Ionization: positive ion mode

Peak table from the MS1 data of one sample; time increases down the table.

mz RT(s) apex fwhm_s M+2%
163.978 850 6.1e0 5 -
818.616 850 5.1e0 4 -
335.152 851 2.9e1 3 -
145.955 851 2.9e1 5 -
337.141 851 1.3e1 3 -
246.884 851 9.1e0 3 -
707.468 851 7.8e0 5 -
158.963 852 2.0e1 6 -
466.422 852 1.5e1 5 -
117.962 852 1.1e1 5 -
438.365 852 8.1e0 4 -
110.012 852 1.3e1 6 -
487.340 852 9.1e0 4 -
572.504 852 6.4e0 5 -
422.366 853 1.5e1 4 -
138.981 853 1.2e1 3 -
606.576 853 9.1e0 4 -
102.090 853 6.1e0 10 -
149.021 853 8.1e0 4 -
658.507 854 2.0e1 2 -
113.962 854 1.5e1 6 -
550.551 854 9.1e0 3 -
608.610 854 8.1e0 2 -
355.281 854 6.1e0 5 -
167.992 855 8.1e0 6 -
464.428 855 7.1e0 3 -
284.910 855 2.4e1 13 -
114.018 855 1.1e1 6 -
391.278 855 7.8e0 3 -
245.882 856 2.7e1 6 -
113.965 856 1.3e1 5 -
494.455 856 6.1e0 4 -
142.994 857 1.9e1 2 -
101.007 857 1.4e1 10 -
482.414 857 1.1e1 4 -
574.511 857 8.1e0 5 -
484.382 857 8.1e0 4 -
244.886 857 1.2e1 4 -
113.519 857 7.1e0 5 -
102.508 857 5.1e0 13 -
384.205 858 1.1e1 3 -
178.992 858 8.1e0 8 -
568.572 858 6.8e0 5 -
394.351 858 6.1e0 5 -
661.638 858 6.1e0 6 -
598.496 858 8.1e0 3 -
570.449 859 1.4e1 4 -
145.955 860 3.2e1 16 -
101.505 860 1.1e1 8 -
636.630 860 7.5e0 4 -
128.949 860 6.4e0 6 -
728.497 860 5.1e0 3 -
526.425 860 1.7e1 7 -
440.413 860 9.1e0 3 -
102.094 860 5.1e0 5 -
141.958 861 1.9e1 5 -
101.966 861 8.1e0 7 -
140.994 861 4.5e1 18 -
113.016 861 3.6e1 28 -
616.400 861 1.6e1 4 -
576.532 861 1.0e1 6 -
487.353 862 1.6e1 4 -
466.425 862 1.6e1 7 -
247.893 862 1.0e1 4 -
795.541 862 7.1e0 6 -
186.982 862 3.7e1 9 -
452.432 862 1.1e1 5 -
596.597 862 7.5e0 4 -
101.069 863 2.3e1 4 -
144.982 863 1.6e1 6 -
609.584 863 6.1e0 5 -
606.580 863 1.2e1 5 -
487.360 863 1.1e1 4 -
567.579 863 6.1e0 5 -
159.970 864 7.1e0 6 -
165.990 864 1.9e1 11 -
110.017 864 1.8e1 6 -
101.010 864 1.3e1 3 -
604.579 864 1.1e1 8 -
311.256 865 1.3e1 3 -
422.380 865 2.6e1 5 -
142.992 865 2.2e1 4 -
101.073 865 1.8e1 5 -
114.018 865 1.0e1 4 -
144.987 866 1.4e1 3 -
111.522 866 5.1e1 8 -
443.337 866 2.2e1 4 -
100.954 866 1.3e1 5 -
610.605 866 8.4e0 3 -
546.512 866 7.1e0 5 -
928.224 866 5.1e0 4 -
100.013 867 2.3e1 26 -
595.614 867 8.1e0 4 -
532.475 867 7.1e0 3 -
646.635 867 6.1e0 5 -
480.448 867 9.1e0 5 -
415.301 867 7.1e0 5 -
182.969 868 3.5e1 4 -
476.421 868 9.1e0 4 -
167.982 868 6.1e0 4 -
284.912 869 2.6e1 4 -
539.182 869 2.0e1 4 -
256.923 869 1.5e1 4 -
172.983 869 6.1e0 6 -
156.989 869 1.3e1 5 -
632.603 869 9.1e0 4 -
494.471 870 1.6e1 5 -
578.554 870 1.5e1 6 -
448.256 871 2.4e1 5 -
422.393 871 1.0e1 3 -
608.577 871 7.3e0 5 -
367.190 871 2.7e1 5 -
566.556 871 1.8e1 5 -
114.015 871 1.1e1 9 -
520.474 871 8.5e0 8 -
410.384 871 6.1e0 4 -
241.884 872 1.9e1 8 -
101.011 872 1.7e1 5 -
113.965 872 1.1e1 5 -
377.335 872 8.1e0 7 -
547.499 872 5.2e0 5 -
186.978 872 3.3e1 6 -
286.913 872 1.2e1 4 -
550.521 872 1.0e1 13 -
338.345 872 9.1e0 4 -
662.643 872 5.3e0 9 -
622.629 873 1.4e1 5 -
650.647 873 1.0e1 4 -
492.457 873 8.1e0 3 -
634.625 873 1.2e1 6 -
125.970 873 9.9e0 8 -
246.887 873 7.1e0 5 -
506.466 874 1.2e1 6 -
302.988 874 7.1e0 5 -
110.021 874 1.7e1 6 -
508.480 874 1.4e1 2 -
158.957 874 1.0e1 4 -
518.460 874 9.1e0 6 -
112.085 874 8.7e0 10 -
223.990 875 2.2e1 7 -
102.506 875 6.1e0 4 -
408.356 875 1.2e1 5 -
478.432 875 1.1e1 5 -
578.193 875 5.1e0 5 -
284.915 876 2.4e1 5 -
562.520 876 1.4e1 7 -
644.627 876 1.3e1 4 -
746.571 876 7.1e0 4 -
521.486 876 6.1e0 3 -
498.507 876 5.1e0 4 -
141.983 876 5.3e1 6 -
579.540 876 8.1e0 3 -
160.982 876 7.1e0 3 -
312.268 876 7.1e0 6 -
113.513 876 7.1e0 4 -
101.963 876 7.1e0 7 -
496.476 877 1.0e1 3 -
546.508 877 9.1e0 4 -
290.607 877 7.1e0 9 -
554.574 877 6.1e0 3 -
494.817 877 1.0e1 5 -
378.351 877 9.1e0 4 -
270.595 877 8.1e0 5 -
356.838 877 6.1e0 4 -
483.277 878 1.5e1 5 -
630.594 878 1.1e1 5 -
591.553 878 7.1e0 3 -
554.435 878 7.1e0 3 -
456.446 878 6.1e0 4 -
101.071 878 2.5e1 18 -
592.570 878 2.0e1 7 -
536.509 878 1.2e1 3 -
632.612 879 1.4e1 8 -
286.911 879 1.2e1 3 -
145.959 879 2.5e1 6 -
313.903 879 1.0e1 6 -
257.265 880 1.6e1 5 -
648.622 880 1.2e1 3 -
149.026 880 8.1e0 5 -
539.185 880 3.4e1 5 -
590.554 880 2.0e1 7 -
506.256 880 1.0e1 3 -
125.974 880 9.1e0 10 -
182.967 881 3.9e1 13 -
186.983 881 2.8e1 4 -
592.582 881 1.5e1 6 -
117.963 881 9.9e0 4 -
440.373 881 9.3e0 4 -
156.992 881 9.1e0 8 -
284.908 881 2.9e1 5 -
659.289 881 2.4e1 4 -
110.017 881 1.6e1 16 -
290.606 881 1.2e1 5 -
631.574 881 6.1e0 4 -
357.257 881 6.1e0 5 -
311.254 882 3.1e1 4 -
144.985 882 1.8e1 4 -
540.184 882 1.1e1 3 -
593.576 882 1.1e1 6 -
839.545 882 6.9e0 5 -
